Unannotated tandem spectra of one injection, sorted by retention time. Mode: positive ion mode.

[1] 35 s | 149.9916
138.9645 9
133.9937 7
132.9888 100
121.9499 10
114.9763 28
102.9801 8
101.9885 8
98.9743 12
91.0263 8
78.9649 8
74.9946 27
70.9264 12
68.9194 10

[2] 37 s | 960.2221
646.0113 5
645.0171 15
644.0112 100
357.1917 9
343.2071 5
343.1730 5
342.2077 3
341.1983 30
340.1853 14
339.1839 55
158.9406 3

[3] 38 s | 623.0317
623.0321 100
558.0150 25
541.0054 9
540.0035 80
477.9850 28
475.9890 18
457.9787 4
455.9831 15
415.9654 10
413.9699 11
395.9583 4
393.9628 16
351.9509 7
331.9434 9
289.9303 5

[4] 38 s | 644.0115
644.0123 100
622.0331 7
603.0302 5
602.0230 24
540.0065 5
537.9975 5
507.0689 4
355.1826 5
341.2083 4
339.1812 5
327.2064 4

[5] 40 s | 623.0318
623.0322 100
558.0153 26
541.0069 10
540.0038 85
477.9844 33
475.9896 18
457.9775 5
455.9835 17
415.9665 11
413.9703 10
393.9635 19
353.9464 4
351.9505 7
331.9431 9
329.9467 4
289.9304 6

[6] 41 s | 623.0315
623.0319 100
558.0145 29
541.0067 12
540.0036 80
477.9854 28
475.9889 18
457.9770 6
455.9814 15
415.9660 11
413.9709 11
393.9638 17
351.9518 7
331.9432 8
289.9315 6
269.9221 4

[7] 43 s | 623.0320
623.0319 100
558.0159 26
541.0064 11
540.0043 78
478.9817 4
477.9849 32
475.9889 18
457.9781 5
455.9823 15
415.9656 11
413.9704 9
393.9627 17
353.9460 3
351.9510 7
331.9427 9
290.9153 3
289.9314 5
287.9369 3
269.9214 3

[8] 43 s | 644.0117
644.0131 100
637.9688 6
631.0093 7
622.0318 12
603.0337 5
602.0256 44
339.1425 5

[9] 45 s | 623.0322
623.0316 100
559.0181 4
558.0143 26
541.0065 8
540.0035 85
477.9853 31
475.9893 17
457.9764 6
455.9833 17
415.9656 12
413.9707 12
393.9646 18
351.9506 7
331.9443 9
289.9310 5

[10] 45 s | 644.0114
644.0118 100
639.9831 7
622.0309 14
603.0294 7
602.0203 46
582.0276 5
304.8983 8
292.8608 6

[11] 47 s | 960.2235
645.0102 25
644.0105 100
622.0231 6
357.1973 8
343.2116 9
343.1727 4
342.2012 5
341.1988 26
340.1863 28
339.1832 65
337.1437 4

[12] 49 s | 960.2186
746.7881 4
646.0157 5
645.0120 17
644.0109 100
622.0288 5
357.1917 11
342.2016 7
341.1978 29
340.1902 14
339.1836 53

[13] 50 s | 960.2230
645.0159 11
644.0100 100
622.0413 4
359.2084 3
357.1940 13
343.2060 5
342.2029 6
341.1946 19
340.1903 18
339.1848 58
337.1620 3

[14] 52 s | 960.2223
646.0146 3
645.0135 15
644.0099 100
640.7664 3
622.0265 3
581.9525 3
358.2014 4
357.1964 7
342.1979 5
341.2008 24
340.1851 7
339.1834 59
158.9420 4

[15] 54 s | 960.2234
646.0306 5
645.0165 11
644.0132 100
630.9112 3
622.0212 8
546.9167 3
438.8221 3
358.1974 5
357.1966 9
343.2080 9
342.2011 7
341.1991 28
340.1856 18
339.1835 63
288.9138 3
216.9071 5

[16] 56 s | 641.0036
622.0203 19
602.0215 100
540.7767 16
539.9911 15
455.9788 14
325.2000 18
324.8843 14

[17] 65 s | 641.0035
622.0240 54
602.0229 100
582.0009 14
339.1806 16

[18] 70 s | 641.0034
640.9942 28
622.0306 56
603.0236 29
602.0237 100
556.8167 17
540.0098 23
226.9364 25

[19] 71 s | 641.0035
622.0278 11
602.0234 100
591.8964 9
549.0225 9
327.2241 13

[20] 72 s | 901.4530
886.4390 6
885.4542 12
884.4453 63
883.4385 100
769.3568 5
704.3539 5
686.3519 7
622.0410 12
504.2347 9
503.2246 13
421.1847 12
420.1837 50
348.1652 11
347.1614 27
327.1478 5
326.1396 13
298.1465 7
295.1533 13
243.0961 35
215.1058 7
187.1026 6
182.0813 6
181.0755 26
158.0708 5
150.0697 17
120.0573 5

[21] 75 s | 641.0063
623.0327 18
622.0242 38
602.0279 100
158.9434 19

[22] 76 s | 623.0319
623.0317 100
559.0193 3
558.0152 26
541.0052 10
540.0039 81
477.9844 30
475.9902 17
457.9801 5
455.9836 15
415.9654 10
413.9707 11
393.9623 17
353.9463 5
351.9514 7
333.9398 4
331.9431 9
291.9274 4
289.9294 6
287.9358 4
269.9250 3

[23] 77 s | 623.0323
623.0317 100
558.0140 26
541.0059 10
540.0040 79
477.9852 33
475.9888 18
457.9769 6
455.9818 16
415.9648 11
413.9709 10
395.9590 4
393.9641 16
373.9553 4
353.9464 4
351.9502 7
331.9440 10
289.9310 6

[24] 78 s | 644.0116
644.0110 100
622.0267 10
603.0215 9
602.0192 33
582.0033 5
482.8484 6
329.2469 5

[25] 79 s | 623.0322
623.0321 100
558.0149 28
541.0057 10
540.0037 84
478.9815 4
477.9851 33
475.9897 20
457.9769 5
455.9827 17
415.9651 12
413.9705 11
393.9637 17
353.9491 4
351.9524 6
331.9428 9
290.9150 4
289.9325 6
287.9365 4
269.9236 4

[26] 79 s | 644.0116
644.0109 100
622.0243 5
602.0250 47
582.0130 7
540.0000 6
477.9911 6
455.9810 5

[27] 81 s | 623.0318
623.0313 100
559.0165 4
558.0146 24
541.0072 10
540.0033 83
477.9849 33
475.9889 19
457.9768 5
455.9832 17
415.9658 11
413.9698 11
393.9632 20
353.9456 4
351.9506 8
331.9434 9
289.9319 6

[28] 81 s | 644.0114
644.0116 100
639.9772 6
622.0319 10
619.9657 5
602.0252 40
601.9620 6
482.8292 5
455.9816 6
453.1659 5
342.2025 6
158.9399 5

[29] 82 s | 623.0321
623.0326 100
558.0158 27
541.0059 10
540.0041 84
478.9814 4
477.9853 32
475.9892 18
457.9771 5
455.9818 16
415.9656 12
413.9701 11
395.9606 4
393.9636 17
351.9507 6
331.9435 10
329.9478 4
289.9309 6
269.9234 4

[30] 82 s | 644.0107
644.0107 100
603.0253 21
602.0236 32
546.4480 5

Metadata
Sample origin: Cyanobacteria
Mass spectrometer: maXis
Study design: Cyanobacteria crude extracts and solid-phase extraction (SPE) fractions were analysed by LC-MS/MS for molecular networking. The runs include extracts, fractions, pooled QC and methanol blanks, with no designed comparison between conditions.
Method: C18 reversed phase, ESI, maXis Q-TOF
Project: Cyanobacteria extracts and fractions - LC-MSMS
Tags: Cyanobacteria
